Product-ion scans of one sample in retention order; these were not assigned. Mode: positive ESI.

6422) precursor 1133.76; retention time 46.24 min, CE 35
mz[1101.48]=100
mz[1102.48]=46

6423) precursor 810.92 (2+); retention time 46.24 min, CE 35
mz[308.23]=3
mz[666.06]=19
mz[679.89]=36
mz[680.75]=36
mz[722.45]=13
mz[723.18]=6
mz[727.68]=6
mz[736.68]=100
mz[737.67]=16
mz[788.18]=13
mz[789.13]=7
mz[793.18]=10
mz[794.14]=5
mz[994.58]=4
mz[1065.46]=9
mz[1066.54]=6
mz[1164.63]=21
mz[1165.64]=11
mz[1166.58]=5
mz[1221.71]=8
mz[1222.73]=4

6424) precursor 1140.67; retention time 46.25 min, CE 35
mz[1010.75]=6
mz[1053.66]=5
mz[1081.62]=100
mz[1082.67]=62
mz[1083.71]=21
mz[1084.76]=5
mz[1121.66]=37
mz[1122.65]=24
mz[1123.76]=9

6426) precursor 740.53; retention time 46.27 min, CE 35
mz[597.48]=6
mz[599.52]=100
mz[600.51]=39

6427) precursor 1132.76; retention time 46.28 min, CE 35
mz[665.45]=3
mz[1043.40]=5
mz[1101.42]=100
mz[1102.65]=3

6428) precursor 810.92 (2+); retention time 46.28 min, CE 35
mz[308.25]=5
mz[439.22]=4
mz[657.22]=3
mz[666.14]=27
mz[667.10]=3
mz[680.11]=90
mz[681.06]=18
mz[714.01]=5
mz[722.41]=14
mz[723.16]=18
mz[727.93]=8
mz[728.62]=4
mz[736.40]=75
mz[737.14]=100
mz[738.09]=9
mz[788.17]=20
mz[792.67]=3
mz[793.66]=18
mz[794.81]=3
mz[994.49]=10
mz[995.55]=4
mz[1065.67]=13
mz[1066.65]=6
mz[1067.62]=3
mz[1136.56]=3
mz[1164.61]=31
mz[1165.56]=16
mz[1166.73]=5
mz[1221.61]=10
mz[1222.63]=10

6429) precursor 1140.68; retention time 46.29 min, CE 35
mz[1010.50]=6
mz[1053.70]=4
mz[1081.05]=8
mz[1081.67]=100
mz[1082.66]=63
mz[1083.69]=26
mz[1084.78]=4
mz[1111.57]=5
mz[1112.57]=3
mz[1121.70]=41
mz[1122.70]=26
mz[1123.69]=13

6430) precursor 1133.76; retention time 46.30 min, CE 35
mz[1101.54]=100
mz[1102.60]=48

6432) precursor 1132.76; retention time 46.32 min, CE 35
mz[665.30]=3
mz[1043.37]=3
mz[1101.48]=100
mz[1102.36]=4

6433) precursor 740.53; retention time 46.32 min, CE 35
mz[597.58]=6
mz[599.48]=100
mz[600.51]=31

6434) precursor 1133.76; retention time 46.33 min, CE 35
mz[1043.48]=4
mz[1101.50]=100
mz[1102.55]=51

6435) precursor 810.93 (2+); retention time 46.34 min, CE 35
mz[666.10]=21
mz[666.96]=4
mz[679.90]=26
mz[680.55]=27
mz[681.49]=4
mz[722.45]=7
mz[723.22]=7
mz[727.34]=3
mz[728.11]=5
mz[736.64]=100
mz[737.57]=18
mz[788.17]=17
mz[789.08]=3
mz[793.16]=10
mz[994.61]=5
mz[1065.50]=6
mz[1066.70]=4
mz[1164.72]=15
mz[1165.72]=12
mz[1166.82]=3
mz[1221.72]=8
mz[1222.76]=5

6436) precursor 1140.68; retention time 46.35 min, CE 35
mz[1010.58]=4
mz[1081.62]=100
mz[1082.68]=57
mz[1083.66]=20
mz[1084.62]=6
mz[1111.60]=4
mz[1121.73]=38
mz[1122.69]=23
mz[1123.68]=11

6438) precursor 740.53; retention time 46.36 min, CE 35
mz[597.64]=3
mz[599.50]=100
mz[600.55]=30

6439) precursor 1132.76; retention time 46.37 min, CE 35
mz[665.44]=4
mz[1043.53]=3
mz[1101.48]=100
mz[1102.51]=3

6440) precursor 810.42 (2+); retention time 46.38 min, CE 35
mz[290.39]=3
mz[308.26]=6
mz[396.52]=3
mz[421.22]=4
mz[509.40]=3
mz[666.13]=42
mz[680.12]=99
mz[681.11]=18
mz[722.58]=31
mz[723.52]=6
mz[727.67]=8
mz[736.35]=100
mz[736.96]=77
mz[737.57]=24
mz[780.31]=6
mz[788.23]=29
mz[789.18]=10
mz[793.20]=10
mz[794.13]=9
mz[994.61]=4
mz[995.67]=5
mz[1065.58]=22
mz[1066.58]=7
mz[1164.53]=27
mz[1165.58]=20
mz[1166.61]=7
mz[1221.68]=15
mz[1222.66]=8
mz[1223.65]=5

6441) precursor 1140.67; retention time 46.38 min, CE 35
mz[1010.53]=5
mz[1011.60]=4
mz[1053.77]=3
mz[1081.06]=14
mz[1081.67]=100
mz[1082.72]=58
mz[1083.71]=23
mz[1084.74]=6
mz[1111.74]=4
mz[1121.70]=46
mz[1122.72]=28
mz[1123.67]=14

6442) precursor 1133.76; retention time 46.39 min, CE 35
mz[665.31]=3
mz[1101.46]=100
mz[1102.47]=47

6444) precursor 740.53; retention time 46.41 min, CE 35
mz[597.59]=3
mz[599.50]=100
mz[600.49]=42

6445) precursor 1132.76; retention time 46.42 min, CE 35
mz[1043.38]=7
mz[1101.46]=100
mz[1102.59]=4

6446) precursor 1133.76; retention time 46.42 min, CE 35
mz[1101.49]=100
mz[1102.48]=50

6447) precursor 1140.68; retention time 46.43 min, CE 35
mz[1010.58]=4
mz[1053.69]=4
mz[1054.74]=3
mz[1081.62]=100
mz[1082.66]=52
mz[1083.67]=28
mz[1084.69]=7
mz[1121.70]=43
mz[1122.67]=29
mz[1123.73]=10
mz[1124.83]=4

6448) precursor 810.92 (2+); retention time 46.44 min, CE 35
mz[308.16]=4
mz[665.90]=14
mz[666.62]=12
mz[679.81]=41
mz[680.75]=46
mz[722.39]=9
mz[723.10]=16
mz[727.64]=7
mz[736.65]=100
mz[737.56]=27
mz[787.88]=12
mz[788.63]=18
mz[793.21]=11
mz[794.29]=6
mz[994.45]=5
mz[1065.48]=7
mz[1066.57]=7
mz[1136.61]=3
mz[1164.61]=26
mz[1165.61]=19
mz[1166.45]=5
mz[1221.62]=15
mz[1222.62]=8

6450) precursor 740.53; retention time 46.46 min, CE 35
mz[599.50]=100
mz[600.56]=35

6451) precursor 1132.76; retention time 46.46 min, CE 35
mz[1043.49]=5
mz[1101.47]=100
mz[1102.59]=3

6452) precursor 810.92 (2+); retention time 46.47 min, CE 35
mz[308.27]=5
mz[456.24]=4
mz[538.32]=3
mz[666.14]=24
mz[666.98]=6
mz[680.13]=87
mz[681.07]=17
mz[722.36]=15
mz[723.14]=18
mz[724.06]=5
mz[727.64]=6
mz[728.75]=3
mz[736.43]=100
mz[737.11]=67
mz[738.05]=11
mz[788.13]=23
mz[789.05]=8
mz[793.06]=4
mz[793.71]=10
mz[994.60]=4
mz[1065.59]=13
mz[1066.56]=7
mz[1164.60]=31
mz[1165.58]=19
mz[1166.68]=5
mz[1221.51]=15
mz[1222.60]=7
mz[1223.71]=3

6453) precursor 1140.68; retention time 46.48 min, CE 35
mz[1011.55]=3
mz[1053.63]=3
mz[1081.68]=100
mz[1082.67]=53
mz[1083.69]=23
mz[1084.74]=8
mz[1121.64]=30
mz[1122.65]=24
mz[1123.71]=8

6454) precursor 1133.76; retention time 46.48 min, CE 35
mz[1101.46]=100
mz[1102.49]=47

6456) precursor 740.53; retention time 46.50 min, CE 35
mz[599.49]=100
mz[600.54]=32

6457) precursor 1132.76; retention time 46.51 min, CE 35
mz[665.31]=4
mz[1043.43]=5
mz[1101.45]=100
mz[1102.48]=4

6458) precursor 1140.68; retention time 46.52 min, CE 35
mz[1011.65]=4
mz[1053.77]=4
mz[1081.67]=100
mz[1082.70]=56
mz[1083.68]=17
mz[1084.78]=6
mz[1121.62]=35
mz[1122.66]=17
mz[1123.71]=9
mz[1124.82]=4

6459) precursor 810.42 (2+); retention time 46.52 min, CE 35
mz[308.31]=3
mz[666.04]=20
mz[680.11]=60
mz[681.16]=10
mz[722.56]=13
mz[723.36]=4
mz[727.85]=8
mz[736.63]=100
mz[737.61]=18
mz[788.23]=19
mz[793.27]=8
mz[794.14]=5
mz[994.43]=4
mz[1065.54]=10
mz[1066.48]=7
mz[1164.62]=18
mz[1165.67]=12
mz[1166.76]=4
mz[1221.56]=6
mz[1222.57]=5

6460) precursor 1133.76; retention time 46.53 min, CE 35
mz[1043.49]=4
mz[1101.46]=100
mz[1102.49]=50

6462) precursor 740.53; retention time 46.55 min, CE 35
mz[599.48]=100
mz[600.54]=37

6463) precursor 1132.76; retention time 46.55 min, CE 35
mz[1043.57]=4
mz[1101.45]=100
mz[1102.54]=5

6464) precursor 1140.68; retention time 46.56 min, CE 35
mz[1010.54]=5
mz[1053.47]=4
mz[1081.65]=100
mz[1082.67]=69
mz[1083.67]=21
mz[1084.70]=6
mz[1111.62]=4
mz[1121.71]=39
mz[1122.72]=25
mz[1123.67]=8

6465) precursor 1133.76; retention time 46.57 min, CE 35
mz[1101.48]=100
mz[1102.46]=49

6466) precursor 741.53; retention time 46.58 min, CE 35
mz[599.47]=100
mz[600.51]=36
mz[601.57]=8

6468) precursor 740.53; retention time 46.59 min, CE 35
mz[597.47]=3
mz[599.52]=100
mz[600.61]=33

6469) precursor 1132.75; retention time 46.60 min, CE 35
mz[1043.50]=4
mz[1101.43]=100

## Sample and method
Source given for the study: Glycine max
Mass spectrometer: LTQ-FT (Thermo Fisher Scientific)
Sample: organism: Glycine max; cultivar: Kamogawashichiri; tissue: green seed
Data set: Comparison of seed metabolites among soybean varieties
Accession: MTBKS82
